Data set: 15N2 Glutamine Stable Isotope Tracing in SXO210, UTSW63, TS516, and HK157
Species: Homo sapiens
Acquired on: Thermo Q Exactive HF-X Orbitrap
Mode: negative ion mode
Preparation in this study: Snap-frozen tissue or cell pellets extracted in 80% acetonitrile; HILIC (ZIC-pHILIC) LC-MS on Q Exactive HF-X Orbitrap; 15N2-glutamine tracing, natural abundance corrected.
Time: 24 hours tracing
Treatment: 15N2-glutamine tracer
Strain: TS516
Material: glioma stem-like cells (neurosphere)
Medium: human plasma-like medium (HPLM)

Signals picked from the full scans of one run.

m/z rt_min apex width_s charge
161.994 3.35 3.6e4 48 -
154.947 3.37 5.7e5 76 -
232.924 3.37 2.9e5 39 -
195.042 3.37 2.2e5 171 1
160.015 3.37 2.1e5 41 -
190.016 3.37 1.5e5 89 -
204.913 3.37 1.5e5 91 -
169.030 3.37 1.1e5 48 -
312.172 3.37 8.3e4 62 -
183.013 3.37 6.4e4 44 -
168.993 3.37 5.8e4 29 -
133.999 3.37 4.2e4 19 -
141.937 3.37 3.8e4 26 -
292.917 3.37 3.8e4 27 -
261.029 3.37 3.7e4 27 -
173.957 3.39 2.0e5 73 -
194.940 3.39 1.3e5 81 -
168.999 3.39 1.3e5 18 -
212.028 3.39 8.2e4 9 -
135.986 3.39 6.1e4 33 -
305.215 3.39 5.9e4 22 -
254.906 3.39 5.9e4 53 -
150.002 3.39 4.5e4 26 -
139.015 3.39 4.3e4 33 -
124.991 3.41 1.3e5 8 -
108.902 3.41 8.0e4 13 -
77.969 3.41 7.5e4 16 -
150.988 3.41 6.9e4 27 -
321.028 3.41 5.9e4 89 -
248.057 3.41 3.8e4 30 -
142.975 3.41 3.8e4 12 -
222.053 3.41 3.7e4 56 -
139.999 3.43 2.4e5 180 -
185.014 3.43 8.6e4 13 -
212.027 3.43 8.4e4 15 -
266.151 3.43 4.3e4 52 -
132.946 3.43 4.1e4 22 -
94.005 3.43 4.1e4 57 -
243.016 3.43 3.9e4 74 -
294.179 3.45 4.4e4 48 -
225.008 3.45 4.3e4 7 -
163.971 3.45 4.0e4 66 -
271.105 3.45 4.0e4 57 -
124.991 3.47 2.4e5 7 -
174.954 3.47 1.3e5 80 -
255.087 3.47 6.0e4 22 -
90.010 3.47 4.8e4 12 -
254.874 3.47 4.6e4 33 -
220.146 3.47 4.6e4 12 -
113.952 3.47 4.1e4 8 -
154.087 3.47 3.8e4 27 -
164.984 3.47 3.7e4 18 -
121.031 3.49 4.2e5 8 -
162.077 3.49 1.1e5 18 -
224.860 3.49 9.1e4 30 -
110.036 3.49 7.2e4 60 -
137.991 3.49 6.8e4 88 -
96.960 3.49 4.8e4 33 -
114.980 3.49 4.0e4 21 -
143.021 3.49 3.8e4 7 -
154.966 3.49 3.7e4 36 -
223.031 3.51 8.2e4 34 -
184.026 3.51 7.1e4 40 -
166.016 3.51 5.7e4 5 -
223.031 3.51 5.0e4 42 -
819.595 3.51 4.3e4 14 -
261.134 3.51 4.1e4 11 -
786.529 3.51 3.7e4 15 -
248.080 3.53 3.6e5 35 -
171.066 3.53 9.2e4 19 -
136.012 3.53 4.8e4 16 -
125.006 3.53 4.1e4 15 -
142.929 3.53 3.9e4 16 -
172.953 3.53 3.9e4 9 -
73.018 3.54 5.1e4 33 -
136.970 3.54 3.7e4 20 -
212.016 3.56 1.2e5 27 -
125.024 3.60 1.5e5 9 -
166.015 3.60 6.4e4 7 -
97.968 3.60 4.5e4 14 -
131.908 3.62 6.8e4 9 -
223.099 3.62 4.9e4 38 -
240.016 3.62 3.9e4 15 -
212.027 3.64 7.4e4 18 -
168.999 3.64 3.7e4 41 -
154.914 3.66 3.7e5 11 -
124.996 3.66 1.3e5 28 -
212.080 3.66 9.7e4 9 -
269.063 3.66 9.2e4 12 -
117.931 3.66 5.5e4 9 -
101.042 3.66 4.9e4 22 -
110.981 3.66 4.4e4 14 -
146.908 3.66 4.1e4 13 -
142.953 3.68 2.6e5 13 -
272.032 3.68 1.8e5 76 -
158.927 3.68 1.2e5 12 -
115.934 3.68 1.1e5 13 -
162.940 3.68 1.1e5 49 -
168.985 3.68 7.0e4 8 -
163.015 3.68 5.7e4 62 -
205.964 3.68 5.5e4 9 -
94.982 3.70 1.4e5 6 -
209.976 3.70 7.2e4 18 -
136.018 3.70 5.2e4 18 -
184.982 3.70 4.1e4 12 -
73.970 3.72 2.8e5 20 -
119.947 3.72 2.8e5 162 -
121.944 3.72 9.5e4 151 -
105.960 3.72 5.9e4 24 -
166.015 3.72 5.2e4 7 -
163.972 3.72 3.9e4 16 -
248.581 3.74 8.3e4 34 -
241.072 3.74 5.5e4 53 -
360.239 3.76 1.0e5 36 -
212.027 3.76 7.4e4 27 -
218.030 3.76 4.7e4 14 -
524.299 3.78 4.3e4 26 -
124.973 3.80 1.8e5 11 -
211.963 3.80 1.2e5 23 -
200.129 3.80 4.4e4 9 -
192.903 3.80 4.0e4 46 -
137.918 3.80 4.0e4 22 -
149.994 3.82 1.6e5 38 -
108.983 3.82 5.4e4 40 -
190.895 3.84 4.9e4 43 -
254.874 3.86 5.5e4 52 -
160.969 3.86 4.7e4 28 -
173.963 3.88 8.8e4 40 -
224.861 3.88 7.5e4 24 -
385.110 3.88 7.0e4 42 -
134.996 3.88 6.2e4 34 -
109.025 3.88 4.7e4 39 -
178.963 3.88 4.5e4 38 -
162.982 3.88 4.0e4 96 -
158.046 3.88 3.9e4 14 -
166.015 3.88 3.7e4 18 -
174.963 3.88 3.6e4 9 -
116.928 3.90 8.7e4 31 -
125.006 3.90 3.9e4 8 -
213.186 3.90 3.8e4 43 -
120.977 3.90 3.7e4 22 -
160.015 3.92 1.4e5 83 -
212.016 3.92 7.7e4 6 -
212.874 3.92 4.2e4 93 -
116.962 3.92 3.8e4 16 -
139.015 3.92 3.7e4 74 -
281.089 3.92 3.6e4 9 -
246.890 3.94 5.2e4 18 -
215.021 3.94 4.8e4 84 -
154.936 3.94 3.9e4 35 -
123.020 3.94 3.8e4 20 -
74.962 3.94 3.6e4 59 -
140.985 3.96 4.6e4 13 -
136.045 4.00 5.4e4 19 -
174.964 4.00 4.1e4 15 -
192.066 4.02 1.7e5 13 -
203.032 4.02 4.2e4 9 -
223.919 4.02 4.1e4 75 -
212.079 4.03 9.2e4 13 -
296.006 4.03 6.8e4 50 -
105.017 4.03 5.6e4 26 -
93.034 4.03 4.0e4 15 -
224.859 4.05 7.0e4 13 -
168.993 4.05 6.0e4 21 -
212.016 4.05 6.0e4 18 -
137.991 4.05 5.7e4 41 -
121.026 4.05 3.8e4 9 -
211.965 4.07 9.0e4 20 -
166.016 4.07 5.9e4 13 -
121.054 4.07 5.6e4 11 -
384.986 4.07 5.4e4 56 -
212.028 4.07 5.0e4 8 -
184.984 4.07 3.7e4 28 -
384.830 4.09 7.4e4 53 -
120.020 4.09 3.7e4 12 -
213.018 4.11 1.1e5 7 -
127.999 4.11 7.2e4 93 -
185.014 4.11 4.5e4 21 -
384.957 4.11 4.2e4 23 -
158.126 4.11 3.9e4 87 -
270.880 4.11 3.6e4 39 -
138.987 4.13 2.6e5 69 -
258.921 4.13 8.2e4 167 -
73.041 4.13 5.6e4 20 -
230.913 4.13 4.0e4 91 -
172.929 4.15 1.1e5 62 -
384.960 4.15 7.4e4 21 -
385.114 4.15 6.4e4 20 -
101.080 4.15 4.3e4 20 -
160.935 4.15 3.9e4 28 -
213.018 4.17 1.0e5 15 -
269.248 4.17 3.8e4 75 -
126.017 4.19 6.0e5 221 -
168.985 4.19 9.3e4 15 -
83.025 4.19 4.6e4 22 -
122.967 4.21 4.5e4 8 -
196.900 4.25 7.2e4 55 -
71.014 4.25 3.9e4 45 -
190.054 4.27 4.6e5 8 -
94.982 4.27 5.0e4 12 -
